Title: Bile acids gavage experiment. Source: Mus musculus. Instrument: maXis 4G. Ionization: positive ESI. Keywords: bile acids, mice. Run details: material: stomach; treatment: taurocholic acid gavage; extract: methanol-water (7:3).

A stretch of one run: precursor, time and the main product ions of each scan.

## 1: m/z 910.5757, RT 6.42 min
strong (>30%): 542.320
medium (5-30%): 543.323 483.245 104.112 520.337 566.320 313.267 544.325 484.253
weak (<5%): 567.328 507.242 521.343 184.078 314.279

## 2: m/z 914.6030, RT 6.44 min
strong (>30%): 542.321 543.325
medium (5-30%): 104.111 483.245 484.255 520.335
weak (<5%): 544.327 184.076 521.337 146.981 105.113 337.275 545.347 136.082

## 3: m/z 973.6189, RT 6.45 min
strong (>30%): 520.341 521.342
medium (5-30%): 184.075 542.321 104.111 522.340 313.275
weak (<5%): 590.333 454.291 602.358 494.313 466.310 502.323 566.322

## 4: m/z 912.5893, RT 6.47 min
strong (>30%): 542.316 518.323 104.111
medium (5-30%): 543.326 483.244 519.324 520.327 184.076 459.253 496.343 484.247 566.312
weak (<5%): 518.260 544.334

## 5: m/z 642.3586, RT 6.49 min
strong (>30%): 339.287 188.093
medium (5-30%): 340.290 558.315 152.071 540.309 206.102 220.035 294.071 122.063 140.072 559.316
weak (<5%): 189.094 106.068

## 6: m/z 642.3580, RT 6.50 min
strong (>30%): 339.288 188.093
medium (5-30%): 558.318 340.292 152.073 206.103 540.304 220.036 294.073 140.072 122.064 559.320 170.082
weak (<5%): 606.340

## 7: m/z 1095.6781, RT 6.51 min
strong (>30%): 496.337 184.074
medium (5-30%): 497.339 642.361
weak (<5%): 498.341 643.358 185.077 600.351 478.329 518.321 624.347 606.332 520.342 104.110

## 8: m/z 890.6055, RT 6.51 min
strong (>30%): 518.320 519.323
medium (5-30%): 459.246 184.074 520.326 460.251 146.985 496.341
weak (<5%): 313.274 86.099 516.311 518.229 542.324 497.337

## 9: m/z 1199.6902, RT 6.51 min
strong (>30%): 600.349
medium (5-30%): 601.354 516.304 564.327 582.334 602.357 517.309 152.073
weak (<5%): 188.092 565.334 518.305 438.295 496.338 564.270

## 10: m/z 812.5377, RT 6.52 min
strong (>30%): 518.322 184.075 459.243
medium (5-30%): 519.322 460.255 146.984 520.320 313.273 104.112 543.317 542.315
weak (<5%): 437.198 483.251 185.087

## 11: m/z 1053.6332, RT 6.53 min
strong (>30%): 600.349 516.307 564.329
medium (5-30%): 601.352 582.337 517.309 602.357 565.333 583.343 546.320
weak (<5%): 454.293 438.291 152.071 188.093

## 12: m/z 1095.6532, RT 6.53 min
strong (>30%): 642.360 643.364
medium (5-30%): 496.336 624.350 558.318 606.343 184.073 497.343 454.291 644.363 607.335 339.286
weak (<5%): 625.350 559.312

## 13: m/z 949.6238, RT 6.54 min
strong (>30%): 496.338 184.075
medium (5-30%): 497.340 498.254 313.273 454.287 185.077
weak (<5%): 494.325 476.267 518.320 520.336 478.329 498.337 499.252

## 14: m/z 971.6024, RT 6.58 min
strong (>30%): 518.320 496.336
medium (5-30%): 519.318 104.111 520.332 497.339 459.245
weak (<5%): 521.345 184.077 478.342 969.472 461.261 498.342 560.310

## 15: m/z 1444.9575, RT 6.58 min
strong (>30%): 991.668 992.674
medium (5-30%): 993.678
weak (<5%): 496.340 994.678 497.339 991.510 991.454

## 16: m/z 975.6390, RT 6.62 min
strong (>30%): 496.336
medium (5-30%): 497.337 518.315 184.073 519.325 104.112
weak (<5%): 498.337 478.327 496.253 522.358 520.339 339.290 479.329 459.245

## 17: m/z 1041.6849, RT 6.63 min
strong (>30%): 496.340 518.321 546.357
medium (5-30%): 1041.693 104.111 497.344 184.074 544.334 547.363 519.325 1039.674 545.338 542.326 459.255

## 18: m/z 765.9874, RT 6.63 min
strong (>30%): 518.320
medium (5-30%): 104.111 519.326 496.338 459.248 522.353 184.076
weak (<5%): 497.342 460.254 520.324 498.339 518.256 523.350 519.262

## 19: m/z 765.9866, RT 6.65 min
strong (>30%): 518.320
medium (5-30%): 519.321 496.338 104.110 184.074 459.247 522.353
weak (<5%): 544.340 497.343 520.324 460.246 393.253 86.102 763.992

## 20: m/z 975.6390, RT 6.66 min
strong (>30%): 496.337 497.341
medium (5-30%): 184.075 518.319 522.352 104.110 519.326
weak (<5%): 523.358 498.343 185.077 520.325 459.255 478.317 313.269

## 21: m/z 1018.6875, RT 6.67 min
strong (>30%): 496.337 184.075 522.353 518.320 519.321
medium (5-30%): 497.342 104.110 523.355 520.331 1018.684 1015.658 459.246 544.336 1014.654

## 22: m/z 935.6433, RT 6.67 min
strong (>30%): 496.337 497.338
medium (5-30%): 184.074 518.324 104.110 454.286 480.310 339.282
weak (<5%): 498.342 440.308 459.247 313.272 519.323 568.342

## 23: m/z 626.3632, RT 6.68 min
strong (>30%): 188.093 122.064 542.321 276.062 152.073
medium (5-30%): 220.039 140.072 543.331 572.342 106.067 206.105 524.307 250.052 464.312

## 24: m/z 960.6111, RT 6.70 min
strong (>30%): 480.306 339.287 481.308
medium (5-30%): 462.295 522.353 482.356 340.291 184.073 482.314
weak (<5%): 419.251 463.296 496.339 523.358 518.319

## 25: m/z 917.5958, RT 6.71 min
strong (>30%): 480.398 482.450 438.379 339.352
medium (5-30%): 481.401 462.383 439.382 483.453 340.356 544.437
weak (<5%): 463.387 104.131 419.332 216.103

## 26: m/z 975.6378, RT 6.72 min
strong (>30%): 496.433 482.451
medium (5-30%): 497.435 483.454 104.131 184.110 522.456
weak (<5%): 478.409 544.436 523.457 585.574 498.441 484.456 480.398

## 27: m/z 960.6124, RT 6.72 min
strong (>30%): 522.452 523.455
medium (5-30%): 482.449 184.109 480.398 524.458
weak (<5%): 104.131 504.437 483.452 481.401 339.350 520.433 438.377 518.417

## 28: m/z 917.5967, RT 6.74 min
strong (>30%): 482.452 480.405 438.381
medium (5-30%): 339.353 483.455 481.404 544.440 462.385 104.126 439.386
weak (<5%): 340.355 545.442 463.390 484.454

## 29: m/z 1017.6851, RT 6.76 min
strong (>30%): 522.352 496.337 1017.687
medium (5-30%): 497.340 523.359 104.111 184.075 480.341 544.339 545.339
weak (<5%): 498.344 504.340 502.319 524.358

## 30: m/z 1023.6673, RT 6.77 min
strong (>30%): 544.334 502.325
medium (5-30%): 545.338 104.111 1023.673 522.352 523.355 503.326 480.339 504.343 546.340 485.267 497.340 184.073

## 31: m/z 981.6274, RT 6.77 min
strong (>30%): 502.323 544.334 480.343 104.111
medium (5-30%): 503.327 482.354 496.336 481.346 504.341 545.339 443.254 483.359 497.337 485.258

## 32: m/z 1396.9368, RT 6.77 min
strong (>30%): 522.352 480.340
medium (5-30%): 523.356 959.679 481.342 960.675 482.351 961.678
weak (<5%): 1023.660 438.294 1024.674 917.669 524.354 483.356

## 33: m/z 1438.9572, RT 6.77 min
strong (>30%): 1001.690 522.350 480.342 959.676 1002.696
medium (5-30%): 960.672 1003.712 481.335 523.358 496.344 482.359 917.642 524.370 1002.602

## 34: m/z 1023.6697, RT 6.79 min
strong (>30%): 544.333 502.323 104.111 545.333
medium (5-30%): 522.353 480.342 496.334 443.249 523.359 1023.676 503.324 485.258 504.335 184.075

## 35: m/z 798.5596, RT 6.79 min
strong (>30%): 502.324 443.251
medium (5-30%): 503.325 104.111 504.337 444.254
weak (<5%): 445.262 505.340 504.285 105.116 86.099

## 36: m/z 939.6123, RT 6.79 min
strong (>30%): 502.325
medium (5-30%): 503.332 480.345 443.249 104.113 497.341 504.329 438.296 481.350 518.321 184.072 482.350
weak (<5%): 496.340 459.244

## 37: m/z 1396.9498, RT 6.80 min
strong (>30%): 480.342 522.349
medium (5-30%): 959.677 481.345 523.361 960.689 482.359 502.311 438.297 104.112 439.300 544.347 496.332 545.348

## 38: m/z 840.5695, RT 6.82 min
strong (>30%): 544.334 485.261
medium (5-30%): 545.342 104.112 518.311 486.270
weak (<5%): 459.239 542.311 443.254 519.319 487.272 546.347 546.276 442.253

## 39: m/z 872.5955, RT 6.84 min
strong (>30%): 502.322
medium (5-30%): 503.324 443.247 438.292 104.111 504.336
weak (<5%): 480.335 184.073 444.259 544.330 445.267 266.282 502.263 364.268

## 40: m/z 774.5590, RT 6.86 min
strong (>30%): 502.323 443.251 104.110
medium (5-30%): 503.324 444.254 504.333
weak (<5%): 184.076 445.259 518.314 485.261 505.346 459.243 482.268 506.338

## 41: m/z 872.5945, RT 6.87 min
strong (>30%): 502.323 104.112
medium (5-30%): 504.345 503.329 443.259 438.294 518.323 184.073 485.267 480.339 576.335 439.304 409.259 544.327

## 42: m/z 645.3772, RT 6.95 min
strong (>30%): 341.303 188.092
medium (5-30%): 342.307 152.073 560.333 140.074 220.037 206.102 122.063 542.320 170.082 294.073 561.337
weak (<5%): 189.095

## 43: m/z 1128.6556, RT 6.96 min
strong (>30%): 644.377 645.378
medium (5-30%): 608.355 480.345 482.355 626.363 560.340 481.342 666.349 646.360 518.314 184.074 341.300 104.111

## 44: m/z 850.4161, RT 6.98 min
strong (>30%): 196.062 166.051 214.071 341.303
medium (5-30%): 604.321 443.245 232.083 518.320 376.130 167.053 502.293 502.335 507.267 605.318

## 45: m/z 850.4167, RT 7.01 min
strong (>30%): 166.051 196.062 341.302 214.074 604.319
medium (5-30%): 502.319 342.308 529.240 376.116 507.262 167.057 443.247 120.046 232.080

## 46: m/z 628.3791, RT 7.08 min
strong (>30%): 188.093 544.338 152.072 122.063 220.035
medium (5-30%): 276.064 140.074 545.340 206.103 134.063 170.083 574.344 189.095 124.075

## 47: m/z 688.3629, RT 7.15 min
strong (>30%): 341.304 166.053 196.060 214.073
medium (5-30%): 395.274 120.047 361.232 155.009 184.062 170.088 250.087 93.064 197.065 127.042

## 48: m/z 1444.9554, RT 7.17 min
strong (>30%): 963.645 482.324 964.653
medium (5-30%): 483.321 965.646
weak (<5%): 966.632 504.310 1007.615 484.329 1008.668 1444.953 480.331

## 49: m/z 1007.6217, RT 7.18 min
strong (>30%): 482.322 341.304 526.284 524.369 184.074
medium (5-30%): 464.317 483.327 525.372 342.307 522.355 527.296 523.349 529.254 421.267

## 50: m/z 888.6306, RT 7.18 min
strong (>30%): 482.319 341.304
medium (5-30%): 483.322 464.313 421.265 484.328
weak (<5%): 546.353 142.026 465.308 310.309 482.233 342.309 481.344 216.061

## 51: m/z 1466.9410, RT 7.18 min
strong (>30%): 504.304
medium (5-30%): 482.324 985.614 505.314 986.626 483.330 506.315 505.387 1030.619 504.494
weak (<5%): 963.668 964.647 1007.681

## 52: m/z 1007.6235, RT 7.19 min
strong (>30%): 482.322 524.372 341.304
medium (5-30%): 483.328 184.076 526.288 525.369 464.307 342.307 504.301 527.294 216.063 484.323 529.249

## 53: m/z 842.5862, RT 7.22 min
strong (>30%): 546.350 487.275
medium (5-30%): 547.351 104.111 488.281 184.074 548.354
weak (<5%): 489.276 524.368 146.979 488.217 487.213 231.101 465.219

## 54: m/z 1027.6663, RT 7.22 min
strong (>30%): 546.351
medium (5-30%): 547.352 104.111 524.364 487.277 548.292
weak (<5%): 548.362 504.298 184.076 525.385 341.297 105.112 547.294 488.269

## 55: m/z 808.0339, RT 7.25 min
strong (>30%): 546.351 184.075
medium (5-30%): 547.353 104.112 524.379 548.357 805.548 487.266 482.320 525.360
weak (<5%): 341.308 488.298 804.572 804.466

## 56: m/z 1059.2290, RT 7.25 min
strong (>30%): 524.367 546.351 525.374 547.354
medium (5-30%): 1047.737 104.112 1048.734 482.320 1049.761 524.273 549.333 546.295 526.381 571.266

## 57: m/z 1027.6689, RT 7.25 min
strong (>30%): 546.351 547.361
medium (5-30%): 524.368 104.110 525.377 548.352 548.301
weak (<5%): 487.280 504.310 503.318 341.303 502.343 546.243 86.101

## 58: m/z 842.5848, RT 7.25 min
strong (>30%): 546.349
medium (5-30%): 104.112 487.279 547.355 341.304
weak (<5%): 488.282 184.072 548.351 524.363 350.748 263.127 489.265 528.306 311.323

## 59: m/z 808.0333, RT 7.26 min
strong (>30%): 546.352 184.074
medium (5-30%): 104.112 547.352 524.363 804.558 487.274 805.557 341.301 526.315 548.356 185.072 525.367
weak (<5%): 482.322

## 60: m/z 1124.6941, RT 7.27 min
strong (>30%): 524.373 526.308
medium (5-30%): 341.304 525.378 546.359 508.300 104.107 547.349 527.315 509.315
weak (<5%): 525.313 421.273 781.546 598.382

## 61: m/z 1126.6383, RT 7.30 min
strong (>30%): 526.314 524.368 341.303 525.379
medium (5-30%): 421.273 508.301 527.309 528.327 342.308 104.113 509.303 184.077 546.350 422.270

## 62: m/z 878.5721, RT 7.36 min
strong (>30%): 341.303 526.312 421.270
medium (5-30%): 508.303 342.306 527.315 106.054 155.012 422.273 354.300 260.053
weak (<5%): 509.305 173.023 88.044

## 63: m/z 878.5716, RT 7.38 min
strong (>30%): 341.303 421.269 526.311
medium (5-30%): 342.305 508.301 106.054 260.052 527.314 422.273 155.012 354.299
weak (<5%): 88.044 509.305 173.021

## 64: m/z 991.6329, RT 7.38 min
strong (>30%): 466.327
medium (5-30%): 467.331 524.371 526.313 341.304 468.330 294.316
weak (<5%): 312.324 508.298 525.370 448.319 421.271 155.012 342.310

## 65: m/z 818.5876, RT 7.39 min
strong (>30%): 466.327
medium (5-30%): 467.329 312.326 294.313 184.074 448.315 155.012 392.293 313.329 468.338 295.316 198.051
weak (<5%): 341.305 142.030

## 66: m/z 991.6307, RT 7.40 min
strong (>30%): 466.327
medium (5-30%): 467.328 526.313 341.302 524.363 468.335 527.312 448.314 353.270 342.303
weak (<5%): 421.269 508.305 423.289 155.012

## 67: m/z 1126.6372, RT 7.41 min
strong (>30%): 526.313 341.303
medium (5-30%): 527.315 508.299 421.269 106.054 342.304 528.319 509.313 524.363
weak (<5%): 422.274 354.300 525.374 155.014

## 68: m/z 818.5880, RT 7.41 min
strong (>30%): 466.327
medium (5-30%): 467.330 294.314 184.073 261.220 448.314 312.324 468.336 155.012
weak (<5%): 313.331 295.318 353.262 392.288 449.323

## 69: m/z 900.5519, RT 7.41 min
strong (>30%): 548.292
medium (5-30%): 341.303 549.296 546.351 461.259 421.264 207.999 526.311 372.244 550.296 342.303 487.274
weak (<5%): 547.353 443.244

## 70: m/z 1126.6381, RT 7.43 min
strong (>30%): 526.312 341.303
medium (5-30%): 527.314 508.302 421.270 106.054 342.308
weak (<5%): 509.308 524.374 528.323 422.268 354.298 155.010 525.365

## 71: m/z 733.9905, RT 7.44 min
strong (>30%): 184.073
medium (5-30%): 376.251 377.253 261.220 378.260 409.186 375.247 313.094 353.269 411.186 407.182
weak (<5%): 381.235 333.148 382.217

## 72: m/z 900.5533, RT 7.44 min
strong (>30%): 548.294
medium (5-30%): 549.297 208.000 461.262 341.302 546.346 443.260 342.305 547.349
weak (<5%): 462.267 372.243 421.272 550.304 104.112

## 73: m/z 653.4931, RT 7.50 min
strong (>30%): 351.251 325.235
medium (5-30%): 352.253 326.237
weak (<5%): 323.255 353.258 327.217 327.249 375.252 322.244 283.258 321.249 301.139 341.302

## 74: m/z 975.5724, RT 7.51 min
strong (>30%): 623.315 624.312
medium (5-30%): 645.292 341.308 443.250 526.305 283.023 625.319 375.249 261.220 646.280 646.337 647.294 527.310

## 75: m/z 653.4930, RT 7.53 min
strong (>30%): 325.233 351.249
medium (5-30%): 352.256 323.252 326.236 321.241
weak (<5%): 322.246 326.183 196.062 216.091 327.242 341.300 351.175 353.243

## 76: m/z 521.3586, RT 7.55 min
strong (>30%): 184.073
medium (5-30%): 385.186 237.219 341.303 104.110 241.020 245.029 383.180 339.278 258.106
weak (<5%): 506.348 387.180 311.253 155.009

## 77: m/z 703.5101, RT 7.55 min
strong (>30%): 375.246
medium (5-30%): 376.251 184.073 351.245
weak (<5%): 377.252 352.253

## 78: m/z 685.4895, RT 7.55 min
strong (>30%): 352.251 353.255 351.248 354.256 357.225
medium (5-30%): 385.185 237.219 214.070 387.179 358.225 604.316 383.183 166.051 196.061

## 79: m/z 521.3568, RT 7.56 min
strong (>30%): 184.075
medium (5-30%): 104.110 341.304 385.187 237.220 241.020 238.230
weak (<5%): 386.189 243.018 506.360 387.186 327.157 155.013 219.211

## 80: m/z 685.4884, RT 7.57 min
strong (>30%): 352.253 353.256 351.249 354.259 357.230
medium (5-30%): 166.053 385.186 237.219 214.071 196.059 357.727 341.304 239.123 604.323

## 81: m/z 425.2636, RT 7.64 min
strong (>30%): 85.034 425.264 144.105
medium (5-30%): 367.280 113.004 169.028 247.235 241.131 269.171 283.182 325.236 149.134 109.107 139.117

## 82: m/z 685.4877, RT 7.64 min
strong (>30%): 353.254 352.252 351.248 354.257
medium (5-30%): 385.187 237.221 311.256 214.071 329.266 357.228 358.224 219.212 387.181 604.331

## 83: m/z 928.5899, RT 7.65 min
strong (>30%): 341.303 526.311 421.268
medium (5-30%): 508.300 342.304 527.316 106.054 422.275 354.294 260.055 509.305 155.011
weak (<5%): 528.314 343.309

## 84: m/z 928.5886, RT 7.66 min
strong (>30%): 341.304 526.312 421.269
medium (5-30%): 508.302 342.306 527.315 106.053 260.051 422.270 354.300 155.011
weak (<5%): 509.304 267.269 88.044

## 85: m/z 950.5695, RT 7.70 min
strong (>30%): 548.294
medium (5-30%): 549.297 623.309 461.263 546.350 550.302 207.991 341.297 425.260 443.244 342.300
weak (<5%): 622.304 548.181 624.330

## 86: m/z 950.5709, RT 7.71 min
strong (>30%): 548.293 549.302
medium (5-30%): 425.262 207.999 461.260 530.278 550.309 623.325 462.273
weak (<5%): 341.311 546.346 421.271 624.307 547.359

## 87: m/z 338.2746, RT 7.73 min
strong (>30%): 95.090 109.106 91.059 81.075 133.106 119.088
medium (5-30%): 105.074 107.090 93.075 147.120 79.060 121.105 123.120 175.148

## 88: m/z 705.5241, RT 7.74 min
strong (>30%): 377.264 351.249 184.074
medium (5-30%): 378.268 352.254
weak (<5%): 379.273 353.259 185.077

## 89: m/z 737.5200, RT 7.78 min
strong (>30%): 378.266 379.270 377.264
medium (5-30%): 380.272 383.244 184.074 263.236 411.199 384.246 409.197 383.748 337.272
weak (<5%): 264.238 384.747

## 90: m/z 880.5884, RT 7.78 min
strong (>30%): 341.303 421.268 526.312
medium (5-30%): 342.306 508.299 106.053 527.319 260.050 155.011 354.300 422.273
weak (<5%): 343.312 242.043 173.021

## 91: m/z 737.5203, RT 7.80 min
strong (>30%): 378.267 379.271 377.264
medium (5-30%): 380.273 263.237 184.074 384.242 383.744 383.246 411.201 384.744 337.272 381.273 264.238
